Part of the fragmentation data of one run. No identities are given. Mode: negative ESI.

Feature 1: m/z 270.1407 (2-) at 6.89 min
270.1407 = 100 | 443.3214 = 22 | 188.9406 = 12 | 444.3244 = 11 | 271.6409 = 9 | 206.9512 = 4 | 481.0075 = 4 | 441.3027 = 3 | 442.1505 = 3 | 445.3219 = 3 | 272.2327 = 3 | 446.3734 = 2 | 272.1434 = 2

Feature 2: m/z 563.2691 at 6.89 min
563.2659 = 100 | 203.0475 = 14

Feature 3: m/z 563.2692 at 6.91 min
563.2690 = 100 | 116.9269 = 16 | 483.7329 = 7 | 270.1368 = 7

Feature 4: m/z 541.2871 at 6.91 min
461.3303 = 100 | 462.3333 = 23 | 270.1390 = 5 | 312.1772 = 5 | 463.3174 = 4

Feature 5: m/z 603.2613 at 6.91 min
563.2701 = 100 | 564.2711 = 65

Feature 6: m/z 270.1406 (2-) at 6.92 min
270.1411 = 100 | 443.3197 = 18 | 444.3202 = 5 | 271.6447 = 3 | 188.9403 = 2 | 109.9676 = 2 | 272.1413 = 1 | 445.3197 = 1 | 482.8321 = 1 | 165.0260 = 1 | 439.8109 = 1 | 235.0984 = 1 | 414.8353 = 1

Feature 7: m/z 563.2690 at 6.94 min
563.2692 = 100 | 438.4437 = 5 | 483.2616 = 5 | 278.1469 = 5

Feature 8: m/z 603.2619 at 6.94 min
311.1661 = 100 | 573.6261 = 45 | 563.2745 = 38

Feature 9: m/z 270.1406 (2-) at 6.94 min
270.1404 = 100 | 443.3194 = 18 | 188.9408 = 6 | 444.3211 = 5 | 271.6432 = 3 | 228.9354 = 1 | 445.3163 = 1 | 206.9509 = 1 | 431.3583 = 1 | 109.9667 = 1

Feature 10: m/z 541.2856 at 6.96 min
461.3298 = 100 | 462.3315 = 45 | 463.3304 = 6 | 462.2554 = 5

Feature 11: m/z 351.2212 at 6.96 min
351.2229 = 100 | 311.1685 = 28

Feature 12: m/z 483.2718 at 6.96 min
255.2332 = 100 | 483.2693 = 96 | 256.2378 = 29 | 271.1404 = 25 | 270.1405 = 23 | 254.2216 = 22 | 227.0307 = 21 | 245.0464 = 20 | 400.8713 = 20

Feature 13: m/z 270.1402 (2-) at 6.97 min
270.1399 = 100 | 443.3154 = 18 | 444.3225 = 6 | 188.9387 = 3 | 221.0860 = 2 | 228.9358 = 2 | 421.4089 = 2 | 445.3214 = 1 | 228.9271 = 1

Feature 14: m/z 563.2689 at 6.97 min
563.2693 = 100 | 236.0316 = 8

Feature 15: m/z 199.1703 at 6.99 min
199.1711 = 100 | 116.9477 = 84

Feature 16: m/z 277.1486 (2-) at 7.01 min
277.1481 = 100 | 457.3352 = 18 | 218.1107 = 7

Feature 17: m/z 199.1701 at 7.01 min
199.1701 = 100

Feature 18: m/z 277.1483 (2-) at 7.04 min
277.1488 = 100 | 457.3348 = 12 | 458.3380 = 5 | 279.1458 = 2 | 459.3324 = 2 | 274.1800 = 2 | 180.0402 = 2 | 218.1184 = 2

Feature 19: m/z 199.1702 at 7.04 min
199.1717 = 100

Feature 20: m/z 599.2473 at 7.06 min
204.9793 = 100 | 423.1773 = 54 | 277.1469 = 45 | 299.0416 = 44 | 246.9879 = 39 | 164.9906 = 37 | 581.2384 = 37

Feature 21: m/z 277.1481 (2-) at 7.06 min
277.1481 = 100 | 457.3347 = 14 | 458.3333 = 7 | 278.6493 = 5 | 494.6839 = 2 | 234.1837 = 1

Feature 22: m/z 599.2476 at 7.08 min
423.1805 = 100 | 303.0157 = 83 | 126.9041 = 60 | 204.9788 = 57 | 246.9878 = 52 | 277.1479 = 51 | 152.9861 = 42 | 465.1830 = 40 | 556.1987 = 36 | 425.1733 = 33

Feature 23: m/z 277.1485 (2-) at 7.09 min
277.1482 = 100 | 457.3345 = 10 | 458.3372 = 4 | 279.1521 = 2 | 459.3363 = 1 | 460.1378 = 1 | 274.1776 = 1 | 217.1137 = 1 | 493.8574 = 1

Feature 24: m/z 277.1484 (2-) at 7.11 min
277.1486 = 100 | 457.3343 = 13 | 458.3401 = 4 | 278.6507 = 3 | 279.1498 = 1 | 459.3268 = 1 | 459.3451 = 1 | 217.1116 = 1 | 441.4563 = 1 | 426.9821 = 1 | 274.1788 = 1 | 279.6513 = 1

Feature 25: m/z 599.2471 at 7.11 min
423.1808 = 100 | 204.9773 = 54 | 277.1508 = 43 | 246.9854 = 41 | 485.3022 = 40 | 246.9765 = 33 | 361.0189 = 33 | 381.1714 = 32 | 182.9979 = 31 | 271.9655 = 31 | 305.0123 = 30 | 465.1945 = 28 | 475.3503 = 28

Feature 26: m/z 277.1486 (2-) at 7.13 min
277.1486 = 100 | 457.3335 = 9 | 458.3381 = 2 | 459.3264 = 1 | 459.3396 = 1 | 279.6505 = 1 | 279.1472 = 1

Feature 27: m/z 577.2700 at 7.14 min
299.0448 = 100 | 300.0476 = 8 | 301.0404 = 8 | 277.1466 = 6 | 339.0364 = 6 | 204.9763 = 4 | 225.0095 = 2 | 126.9050 = 2 | 246.9910 = 2

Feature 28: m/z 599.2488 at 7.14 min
303.0145 = 100 | 423.1830 = 77 | 581.2421 = 52 | 236.1005 = 52 | 246.9898 = 43 | 182.9953 = 33

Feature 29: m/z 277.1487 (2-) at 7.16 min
277.1487 = 100 | 457.3353 = 13 | 458.3392 = 3 | 459.3299 = 1 | 245.5331 = 1 | 168.4423 = 1

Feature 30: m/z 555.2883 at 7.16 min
555.2844 = 100 | 475.3469 = 14 | 476.3501 = 4 | 225.0076 = 4 | 477.3445 = 1 | 148.9906 = 1 | 426.4614 = 1 | 329.2443 = 1

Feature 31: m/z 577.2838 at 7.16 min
299.0445 = 100 | 577.2832 = 48 | 300.0463 = 16 | 339.0343 = 11 | 301.0392 = 5 | 299.0235 = 4 | 266.7518 = 3

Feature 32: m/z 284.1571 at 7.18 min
284.6491 = 100 | 284.1580 = 93 | 284.1465 = 63

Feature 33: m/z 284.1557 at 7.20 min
284.1566 = 100 | 265.2176 = 20

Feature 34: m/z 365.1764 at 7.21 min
305.1938 = 100 | 289.1670 = 58

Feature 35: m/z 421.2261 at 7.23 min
325.1848 = 100 | 279.1560 = 94 | 421.2305 = 90

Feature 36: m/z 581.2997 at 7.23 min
581.2979 = 100 | 501.3555 = 14

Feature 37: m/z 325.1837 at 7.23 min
325.1841 = 100 | 183.0113 = 5

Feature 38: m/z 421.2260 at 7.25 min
421.2263 = 100 | 325.1868 = 29

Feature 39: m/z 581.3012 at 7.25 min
581.3007 = 100 | 579.2783 = 19

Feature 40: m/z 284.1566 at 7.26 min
284.1555 = 100 | 178.9776 = 15

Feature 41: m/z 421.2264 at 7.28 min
421.2252 = 100

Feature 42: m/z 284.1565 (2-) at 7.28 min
284.1569 = 100 | 287.2210 = 14 | 471.3519 = 13 | 241.2166 = 5 | 455.2993 = 4 | 472.3549 = 3 | 488.5583 = 3 | 285.6585 = 3

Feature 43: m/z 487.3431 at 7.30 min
487.3434 = 100

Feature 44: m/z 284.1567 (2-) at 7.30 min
284.1568 = 100 | 287.2217 = 11 | 472.3507 = 4 | 471.3460 = 3 | 471.3521 = 3 | 247.5040 = 3 | 285.6628 = 2 | 497.1880 = 2 | 474.3519 = 2

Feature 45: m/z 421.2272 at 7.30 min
421.2213 = 100 | 325.1846 = 85

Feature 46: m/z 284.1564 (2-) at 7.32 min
284.1559 = 100 | 471.3495 = 16 | 287.2249 = 7 | 449.4507 = 4 | 196.9502 = 3 | 114.4200 = 3

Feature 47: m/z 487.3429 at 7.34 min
487.3431 = 100 | 425.3377 = 4

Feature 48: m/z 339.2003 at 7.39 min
339.2003 = 100 | 277.6419 = 6

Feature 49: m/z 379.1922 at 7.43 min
339.2016 = 100 | 294.8996 = 37

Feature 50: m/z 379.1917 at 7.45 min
339.1972 = 100 | 360.9730 = 87

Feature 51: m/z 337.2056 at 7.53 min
337.2043 = 100

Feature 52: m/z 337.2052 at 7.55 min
337.2063 = 100 | 184.0209 = 14

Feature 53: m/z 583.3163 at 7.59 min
583.3109 = 100 | 196.0409 = 16

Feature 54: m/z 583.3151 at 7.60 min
583.3148 = 100

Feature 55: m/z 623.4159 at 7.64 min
623.4148 = 100

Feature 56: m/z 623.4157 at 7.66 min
623.4130 = 100 | 126.9067 = 15

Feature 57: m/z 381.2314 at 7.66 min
381.2319 = 100 | 365.1648 = 30 | 239.0727 = 21

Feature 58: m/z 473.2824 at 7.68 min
473.2801 = 100

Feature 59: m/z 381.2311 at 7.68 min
381.2304 = 100 | 365.1624 = 25 | 299.0439 = 21

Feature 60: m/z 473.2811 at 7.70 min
473.2833 = 100 | 378.2477 = 16 | 126.9063 = 15

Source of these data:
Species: Asparagopsis taxiformis
MS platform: Bruker timsTOF
Study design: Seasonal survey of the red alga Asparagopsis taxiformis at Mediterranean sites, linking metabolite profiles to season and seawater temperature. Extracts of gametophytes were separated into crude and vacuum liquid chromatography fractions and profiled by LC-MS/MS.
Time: Summer
Sampling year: 2021
Material: gametophyte thalli
This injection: sample source: sample
Dataset: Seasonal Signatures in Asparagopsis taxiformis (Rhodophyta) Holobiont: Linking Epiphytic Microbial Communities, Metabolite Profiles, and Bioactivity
